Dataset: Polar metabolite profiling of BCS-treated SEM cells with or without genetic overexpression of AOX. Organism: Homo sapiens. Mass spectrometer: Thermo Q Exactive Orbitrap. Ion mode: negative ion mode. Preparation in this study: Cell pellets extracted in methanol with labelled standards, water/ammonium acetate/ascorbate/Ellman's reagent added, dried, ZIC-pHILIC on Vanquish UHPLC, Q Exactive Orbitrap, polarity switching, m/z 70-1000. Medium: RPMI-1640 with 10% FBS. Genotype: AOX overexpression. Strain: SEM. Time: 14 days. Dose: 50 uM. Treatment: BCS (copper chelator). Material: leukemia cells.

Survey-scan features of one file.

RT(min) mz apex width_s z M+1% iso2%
8.69 76.970 3.3e5 39 - - -
8.69 227.202 2.3e5 36 1 18 -
8.69 239.060 1.7e5 35 - - -
8.69 387.078 1.0e5 11 - - -
8.69 173.045 7.8e4 30 - - -
8.69 164.985 6.7e4 9 - - -
8.69 399.023 5.2e4 9 - - -
8.71 337.058 2.2e5 12 - - -
8.71 395.065 2.1e5 13 - - -
8.71 379.050 8.2e4 13 - - -
8.71 142.999 1.1e6 6 - - -
8.71 338.078 1.1e6 8 - - -
8.71 383.064 8.6e5 12 1 14 -
8.71 357.068 7.9e5 12 1 13 -
8.71 369.085 6.5e5 9 1 15 3
8.71 171.139 4.5e5 35 - - -
8.71 382.080 3.5e5 12 - - -
8.71 353.054 2.8e5 12 - - -
8.71 563.949 2.5e5 12 - - -
8.71 380.065 2.2e5 12 - - -
8.71 368.089 1.8e5 6 - - -
8.71 269.014 1.6e5 11 - - -
8.71 211.001 1.4e5 12 - - -
8.71 311.062 1.2e5 8 - - -
8.71 197.996 1.1e5 24 - - -
8.71 317.049 1.1e5 9 - - -
8.71 197.994 9.5e4 26 - - -
8.71 353.071 8.8e4 7 - - -
8.71 353.089 8.3e4 14 - - -
8.71 336.062 7.0e4 9 - - -
8.71 394.067 6.1e4 12 - - -
8.71 149.024 5.8e4 15 - - -
8.71 308.067 4.8e4 12 - - -
8.73 309.063 1.4e5 9 - - -
8.73 346.992 6.4e4 14 - - -
8.74 220.179 3.9e5 39 - - -
8.74 223.028 2.3e5 36 - - -
8.74 203.020 2.2e5 12 - - -
8.74 364.069 1.6e5 14 - - -
8.74 170.008 1.5e5 26 - - -
8.74 375.078 1.2e5 11 - - -
8.74 98.025 1.2e5 33 - - -
8.74 361.039 7.3e4 15 - - -
8.74 177.040 5.7e4 17 - - -
8.74 211.134 5.1e4 27 - - -
8.76 448.019 2.1e5 9 1 18 -
8.76 112.988 1.1e6 6 1 5 -
8.76 121.029 7.8e5 42 - - -
8.76 163.073 6.6e5 13 - - -
8.76 255.992 4.4e5 10 - - -
8.76 154.062 4.2e5 13 - - -
8.76 257.981 2.9e5 3 1 14 15
8.76 382.066 2.2e5 14 - - -
8.76 430.009 1.9e5 9 - - -
8.76 138.015 1.8e5 12 - - -
8.76 241.217 1.2e5 33 - - -
8.76 127.076 1.1e5 32 - - -
8.76 141.092 8.4e4 35 - - -
8.76 144.111 8.1e4 30 - - -
8.76 93.001 8.0e4 30 - - -
8.76 127.040 7.3e4 32 - - -
8.76 137.007 7.1e4 11 - - -
8.76 395.047 6.5e4 6 - - -
8.76 227.129 6.1e4 7 - - -
8.76 399.042 5.8e4 25 - - -
8.76 164.035 5.3e4 12 - - -
8.76 145.087 5.3e4 30 - - -
8.76 307.213 5.0e4 29 - - -
8.79 75.009 8.4e5 41 - - -
8.79 106.996 2.1e5 36 - - -
8.79 169.087 1.2e5 35 - - -
8.79 185.118 1.1e5 35 - - -
8.79 155.071 7.7e4 30 - - -
8.79 142.051 7.1e4 30 - - -
8.79 200.986 7.1e4 29 - - -
8.79 545.080 7.0e4 12 - - -
8.79 144.002 6.6e4 10 - - -
8.79 333.077 6.3e4 9 - - -
8.79 100.987 5.8e4 26 - - -
8.79 86.025 5.8e4 24 - - -
8.79 397.081 5.5e4 20 - - -
8.81 115.076 7.7e5 36 - - -
8.81 401.057 7.5e5 21 1 13 4
8.81 364.056 5.7e5 14 - - -
8.81 409.043 5.4e5 8 - - -
8.81 71.014 4.5e5 11 - - -
8.81 381.031 3.2e5 28 1 10 -
8.81 101.061 3.2e5 38 - - -
8.81 245.030 2.6e5 13 - - -
8.81 265.056 2.3e5 12 1 13 -
8.81 419.068 2.0e5 10 - - -
8.81 435.078 1.9e5 9 1 21 -
8.81 321.047 1.8e5 23 - - -
8.81 408.046 1.4e5 10 - - -
8.81 381.084 1.2e5 11 - - -
8.81 381.048 1.1e5 5 - - -
8.81 197.978 1.1e5 23 - - -
8.81 407.063 1.1e5 10 - - -
8.81 135.971 1.0e5 26 - - -
8.81 138.986 9.9e4 32 - - -
8.81 221.030 9.4e4 21 - - -
8.81 172.958 9.3e4 26 - - -
8.81 191.011 9.3e4 17 - - -
8.81 249.171 9.1e4 13 - - -
8.81 413.057 7.3e4 12 - - -
8.81 124.988 6.9e4 17 - - -
8.81 398.058 6.2e4 23 - - -
8.81 241.145 5.9e4 36 - - -
8.81 424.055 5.7e4 9 - - -
8.81 425.087 5.5e4 12 - - -
8.81 303.035 5.4e4 10 - - -
8.81 223.046 4.9e4 5 - - -
8.81 466.988 4.8e4 32 - - -
8.83 347.026 4.9e5 25 - - -
8.84 88.040 6.6e5 10 - - -
8.84 165.019 3.8e5 36 - - -
8.84 95.980 1.8e5 35 - - -
8.84 242.080 1.2e5 9 - - -
8.84 205.160 1.2e5 33 - - -
8.84 448.122 1.1e5 6 - - -
8.84 219.071 9.2e4 6 - - -
8.84 149.009 9.0e4 30 - - -
8.84 458.902 9.0e4 22 - - -
8.84 110.991 8.9e4 32 - - -
8.84 430.112 6.4e4 6 - - -
8.84 275.092 6.4e4 13 - - -
8.84 198.060 5.0e4 7 - - -
8.84 226.049 4.9e4 6 - - -
8.86 386.122 5.5e4 6 - - -
8.86 171.006 9.3e5 7 - - -
8.86 439.148 7.6e5 8 1 22 -
8.86 318.096 5.8e5 9 1 8 -
8.86 256.096 2.2e5 8 1 6 -
8.86 74.991 1.9e5 33 - - -
8.86 197.022 1.7e5 7 - - -
8.86 213.186 1.1e5 30 - - -
8.86 292.072 8.3e4 7 - - -
8.86 217.016 5.2e4 6 - - -
8.88 506.095 7.6e4 6 - - -
8.88 432.025 5.1e4 4 - - -
8.89 192.023 8.9e5 18 1 19 -
8.89 119.035 8.5e5 15 - - -
8.89 349.059 6.8e5 6 1 9 -
8.89 664.119 4.9e5 10 1 26 8
8.89 87.045 3.4e5 35 - - -
8.89 115.040 3.1e5 36 - - -
8.89 116.983 1.9e5 13 - - -
8.89 348.062 1.9e5 6 - - -
8.89 341.073 1.8e5 6 1 18 -
8.89 207.015 1.5e5 7 - - -
8.89 158.127 1.3e5 32 - - -
8.89 389.034 1.3e5 4 - - -
8.89 118.014 9.4e4 32 - - -
8.89 250.144 8.9e4 33 - - -
8.89 331.555 7.7e4 4 - - -
8.89 327.034 7.0e4 6 - - -
8.89 471.026 6.6e4 4 - - -
8.89 366.068 6.6e4 3 - - -
8.89 409.008 6.6e4 6 - - -
8.89 405.048 6.5e4 7 - - -
8.89 453.015 6.3e4 4 - - -
8.89 338.016 5.7e4 6 - - -
8.91 391.033 7.2e5 14 - - -
8.91 383.986 2.0e5 10 1 17 7
8.91 372.031 1.8e5 7 - - -
8.91 339.057 1.5e5 9 - - -
8.91 319.048 8.5e4 6 - - -
8.91 321.014 8.2e4 7 - - -
8.91 356.031 6.9e4 4 - - -
8.91 390.049 3.8e5 7 - - -
8.91 129.092 3.5e5 36 - - -
8.91 392.052 3.4e5 6 - - -
8.91 381.981 3.0e5 15 1 19 -
8.91 357.027 3.0e5 6 - - -
8.91 278.998 2.3e5 6 - - -
8.91 233.030 2.2e5 31 - - -
8.91 264.160 1.8e5 34 1 31 -
8.91 390.036 1.7e5 13 - - -
8.91 349.041 1.6e5 6 - - -
8.91 361.022 1.5e5 4 - - -
8.91 371.066 1.5e5 9 - - -
8.91 288.917 1.3e5 4 - - -
8.91 347.043 1.3e5 4 - - -
8.91 389.053 1.1e5 6 - - -
8.91 615.183 1.0e5 7 1 25 -
8.91 261.149 1.0e5 33 - - -
8.91 269.248 8.8e4 18 - - -
8.91 459.089 8.7e4 4 - - -
8.91 291.160 8.5e4 4 - - -
8.91 520.034 8.5e4 18 - - -
8.91 436.082 8.2e4 4 - - -
8.91 560.018 7.7e4 6 - - -
8.93 607.939 7.4e4 16 1 26 -
8.93 557.143 6.8e4 9 - - -
8.93 408.006 5.2e4 7 - - -
8.94 365.036 1.2e6 8 1 13 -
8.94 392.063 2.4e5 9 - - -
8.94 242.176 1.7e5 4 - - -
8.94 235.170 1.6e5 18 - - -
8.95 432.128 6.2e5 8 1 10 -
8.95 396.961 3.2e5 6 - - -
8.95 381.110 3.0e5 6 - - -
8.96 386.066 5.9e5 13 1 27 -
8.96 437.020 5.1e5 20 - - -
8.96 456.087 4.3e5 14 - - -
8.96 608.160 4.0e5 6 - - -
8.96 487.200 1.9e5 19 - - -
8.98 534.078 5.2e4 7 - - -
8.98 271.004 9.4e5 9 1 2 -
8.98 126.003 8.3e5 4 - - -
8.98 350.050 6.3e5 4 - - -
8.98 284.268 3.6e5 7 - - -
9.00 499.050 1.0e5 9 1 19 -
9.00 489.068 7.2e4 13 - - -
9.00 521.036 7.2e4 9 - - -
9.00 498.042 5.0e4 16 - - -
9.01 229.976 1.1e6 16 1 2 -
9.01 353.993 7.4e5 7 1 6 -
9.03 359.090 9.1e4 10 - - -
9.03 506.038 6.2e4 19 - - -
9.03 234.991 6.9e5 4 - - -
9.03 249.022 5.7e5 9 - - -
9.03 407.012 3.6e5 9 - - -
9.05 419.010 9.4e4 34 - - -
9.06 182.009 9.0e5 18 - - -
9.06 357.027 3.2e5 4 - - -
9.10 351.103 2.2e5 25 - - -
9.10 351.022 1.9e5 7 1 14 -
9.10 350.986 5.8e4 6 - - -
9.10 478.068 5.0e4 22 - - -
9.11 175.315 9.9e5 16 - - -
9.11 346.057 3.6e5 7 1 6 -
9.13 351.012 2.2e5 25 1 15 -
9.13 393.013 1.0e6 18 1 10 -
9.13 376.005 4.1e5 9 1 14 -
9.13 264.160 2.9e5 4 - - -
9.15 392.064 1.0e5 9 - - -
9.15 452.981 6.2e4 18 - - -
9.16 73.029 9.1e5 28 - - -
9.18 351.093 1.6e5 13 - - -
9.18 351.116 9.7e4 16 - - -
9.18 386.113 6.1e4 31 - - -
9.18 522.087 4.4e5 7 1 9 -
9.18 534.079 3.1e5 6 - - -
9.20 272.089 3.9e5 47 - - -
9.20 365.994 9.3e4 6 - - -
9.20 536.077 5.2e4 32 - - -
9.20 408.061 5.0e4 6 - - -
9.21 389.013 8.4e5 27 - - -
9.21 117.008 8.1e5 12 - - -
9.21 354.065 5.3e5 4 - - -
9.21 333.067 5.3e5 4 - - -
9.23 334.076 8.5e5 19 - - -
9.23 88.012 6.1e5 24 - - -
9.23 220.179 4.9e5 4 - - -
9.23 529.085 3.0e5 4 - - -
9.25 350.975 7.7e5 4 - - -
9.25 539.024 5.9e5 4 - - -
9.25 260.992 5.3e5 4 - - -
9.25 565.037 3.8e5 21 - - -
9.25 533.059 3.6e5 9 - - -
9.25 362.993 3.4e5 4 - - -
9.25 357.027 3.0e5 4 - - -
9.27 540.053 1.4e5 9 1 22 -
9.27 663.106 5.2e4 12 - - -
9.28 535.075 4.4e5 29 - - -
9.30 550.060 1.3e5 30 - - -
9.30 157.014 5.6e5 16 - - -
9.30 305.051 3.9e5 4 - - -
9.30 454.157 2.1e5 16 - - -
9.32 566.042 5.1e4 28 - - -
9.33 332.075 6.3e5 21 - - -
9.33 549.057 5.4e5 27 - - -
9.33 161.009 3.9e5 74 - - -
9.33 381.025 3.0e5 4 - - -
9.33 501.215 2.5e5 6 - - -
9.33 264.161 2.5e5 6 - - -
9.33 662.104 2.4e5 12 - - -
9.35 161.046 4.8e5 9 - - -
9.35 571.054 3.9e5 15 - - -
9.35 223.028 3.0e5 6 - - -
9.35 543.060 2.9e5 7 - - -
9.35 390.015 1.9e5 4 - - -
9.35 379.069 1.5e5 4 - - -
9.37 542.063 6.4e4 32 - - -
9.38 197.006 3.7e5 9 - - -
9.38 154.999 3.3e5 6 - - -
9.38 249.150 1.8e5 6 - - -
9.38 397.964 1.3e5 6 - - -
9.38 335.079 1.3e5 4 - - -
9.40 557.058 9.5e4 18 - - -
9.40 229.976 1.0e6 8 1 13 7
9.40 105.019 8.7e5 130 - - -
9.40 275.013 1.4e5 8 - - -
9.40 242.176 1.1e5 4 - - -
9.40 587.025 9.8e4 10 - - -
9.43 573.031 9.5e5 7 1 25 6
9.43 188.056 9.1e5 10 - - -
9.43 277.056 4.4e5 27 1 11 -
9.43 390.035 3.9e5 9 - - -
9.43 278.998 2.2e5 18 - - -
9.43 361.022 2.0e5 7 - - -
9.43 185.155 1.8e5 169 - - -
9.43 551.068 1.6e5 27 - - -
9.43 157.051 1.5e5 172 - - -
9.43 185.118 1.3e5 127 - - -
9.43 436.024 1.2e5 12 - - -
9.43 647.139 1.0e5 4 - - -
9.43 330.980 8.6e4 4 - - -
9.43 595.011 8.5e4 10 - - -
9.43 228.205 8.1e4 4 - - -
9.43 544.064 7.1e4 4 - - -
9.43 275.092 6.6e4 36 - - -
9.43 299.044 6.5e4 4 - - -
9.43 438.022 6.2e4 15 - - -
9.43 441.181 6.0e4 3 - - -
9.43 563.987 5.7e4 22 - - -
9.45 392.052 4.1e5 15 - - -
9.45 182.009 9.3e5 10 - - -
9.45 396.998 8.3e5 9 1 19 3
9.45 201.021 3.9e5 9 - - -
9.45 145.051 2.6e5 170 - - -
9.45 127.999 2.4e5 10 - - -
9.45 138.986 2.1e5 12 - - -
9.45 682.132 1.3e5 12 - - -
9.45 347.043 1.2e5 18 - - -
9.45 102.020 1.1e5 42 - - -
9.45 259.984 1.1e5 6 - - -
9.45 407.044 9.8e4 12 - - -
9.45 133.087 9.7e4 9 - - -
9.45 143.035 9.4e4 37 - - -
9.45 461.074 9.3e4 7 1 17 -
9.45 407.063 9.1e4 7 - - -
9.45 231.062 9.1e4 3 - - -
9.45 261.073 8.6e4 6 - - -
9.45 146.018 7.8e4 16 - - -
9.45 365.995 6.4e4 4 - - -
9.45 227.129 6.1e4 10 - - -
9.45 278.002 5.9e4 16 - - -
9.45 223.134 5.8e4 4 - - -
9.45 471.104 5.5e4 7 - - -
9.45 405.029 5.4e4 10 - - -
9.45 265.147 4.9e4 10 - - -
9.47 309.019 8.4e5 9 1 15 -
9.47 327.033 1.4e5 12 - - -
9.48 88.004 2.9e5 136 - - -
9.48 389.034 2.0e5 11 - - -
9.48 124.023 1.6e5 49 - - -
9.48 167.005 1.1e5 27 - - -
9.48 262.018 1.1e5 7 - - -
9.48 183.103 1.0e5 161 - - -
9.48 187.061 9.2e4 19 - - -
9.48 135.945 7.2e4 19 - - -
9.48 225.150 6.6e4 4 - - -
9.48 587.049 6.6e4 6 - - -
9.48 227.165 6.1e4 4 - - -
9.48 251.165 5.0e4 4 - - -
9.50 213.981 5.3e5 37 - - -
9.50 185.082 1.7e5 504 - - -
9.50 408.060 1.6e5 18 - - -
9.50 353.009 1.6e5 9 - - -
9.50 170.009 1.3e5 13 - - -
9.50 149.046 1.3e5 28 - - -
9.50 201.113 1.2e5 19 - - -
9.50 589.025 1.1e5 8 1 34 -
9.50 281.248 1.0e5 47 - - -
9.50 294.179 8.6e4 10 - - -
9.50 199.134 7.6e4 19 - - -
9.50 126.020 7.0e4 9 - - -
9.50 418.980 6.4e4 9 - - -
9.50 163.073 6.1e4 9 - - -
9.50 228.997 6.0e4 16 - - -
9.50 581.016 5.3e4 9 - - -
9.50 258.985 5.2e4 6 - - -
9.50 244.985 5.0e4 7 - - -
9.50 278.148 4.9e4 7 - - -
9.50 197.913 4.9e4 6 - - -
9.53 165.019 3.9e5 515 - - -
9.53 166.054 1.9e5 172 - - -
9.53 392.036 1.6e5 20 - - -
9.53 149.010 1.1e5 9 - - -
9.53 139.004 8.3e4 18 - - -
9.53 663.153 4.8e4 4 - - -
9.55 471.025 7.0e4 12 - - -
9.55 243.062 5.8e4 9 - - -
9.55 104.035 4.5e5 9 - - -
9.55 349.041 2.0e5 23 - - -
9.55 108.042 1.4e5 9 - - -
9.55 344.048 8.6e4 10 - - -
9.55 333.077 8.6e4 12 - - -
9.55 103.040 7.9e4 12 - - -
9.55 142.051 6.4e4 18 - - -
9.55 247.046 6.1e4 7 - - -
9.55 111.045 5.5e4 6 - - -
9.55 389.052 5.3e4 4 - - -
9.55 245.039 5.0e4 7 - - -
9.55 280.983 4.9e4 9 - - -
9.57 294.994 6.8e4 11 - - -
9.58 74.025 4.5e5 12 - - -
9.58 174.961 1.7e5 6 - - -
